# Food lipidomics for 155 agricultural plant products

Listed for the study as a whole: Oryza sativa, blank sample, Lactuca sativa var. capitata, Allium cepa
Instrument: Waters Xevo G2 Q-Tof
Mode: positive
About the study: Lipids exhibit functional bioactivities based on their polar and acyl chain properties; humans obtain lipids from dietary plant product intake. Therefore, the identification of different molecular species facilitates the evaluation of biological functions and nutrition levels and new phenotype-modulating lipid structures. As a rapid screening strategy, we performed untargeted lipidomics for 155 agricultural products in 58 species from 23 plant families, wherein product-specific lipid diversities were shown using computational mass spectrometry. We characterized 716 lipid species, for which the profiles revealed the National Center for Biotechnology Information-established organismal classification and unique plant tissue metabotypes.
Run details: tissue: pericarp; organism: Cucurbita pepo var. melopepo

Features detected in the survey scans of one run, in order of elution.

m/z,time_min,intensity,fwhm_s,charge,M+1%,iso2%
708.683,6.72,9.9e2,1,-,-,-
1460.970,6.72,6.9e2,3,-,-,-
1445.975,6.72,6.8e2,5,-,-,-
885.730,6.72,6.5e2,2,-,-,-
761.685,6.72,5.6e2,4,-,-,-
911.763,6.72,3.2e2,4,-,-,-
779.642,6.72,5.9e2,3,-,-,-
780.545,6.72,5.3e2,2,-,-,-
882.689,6.72,3.9e2,2,1,61,-
1463.893,6.72,3.4e2,3,-,-,-
129.102,6.72,3.4e2,6,-,-,-
535.432,6.73,8.5e2,2,-,-,-
907.533,6.73,5.1e2,6,-,-,-
597.482,6.73,3.1e2,2,-,-,-
147.932,6.73,1.0e3,4,-,-,-
688.501,6.73,7.6e2,2,-,-,-
1060.836,6.73,5.6e2,3,-,-,-
779.655,6.73,5.2e2,6,-,-,-
568.430,6.73,3.3e2,1,-,-,-
715.504,6.73,3.0e2,2,-,-,-
854.676,6.73,2.7e2,2,-,-,-
551.443,6.73,2.6e2,3,-,-,-
912.782,6.74,8.9e2,1,-,-,-
870.625,6.74,2.5e2,2,-,-,-
779.549,6.74,2.4e2,2,-,-,-
1059.851,6.75,7.1e2,1,-,-,-
870.609,6.75,5.3e2,2,-,-,-
740.709,6.75,4.4e2,5,-,-,-
898.727,6.75,3.0e2,2,-,-,-
751.571,6.75,3.0e2,3,-,-,-
690.491,6.75,3.0e2,2,-,-,-
847.694,6.75,2.5e2,5,-,-,-
795.631,6.75,9.5e2,7,-,-,-
725.608,6.75,6.2e2,3,-,-,-
785.566,6.75,5.6e2,2,-,-,-
575.497,6.75,4.2e2,2,-,-,-
687.579,6.75,3.5e2,3,-,-,-
190.958,6.76,1.4e3,2,-,-,-
671.585,6.76,6.2e2,2,-,-,-
741.577,6.76,3.3e2,2,-,-,-
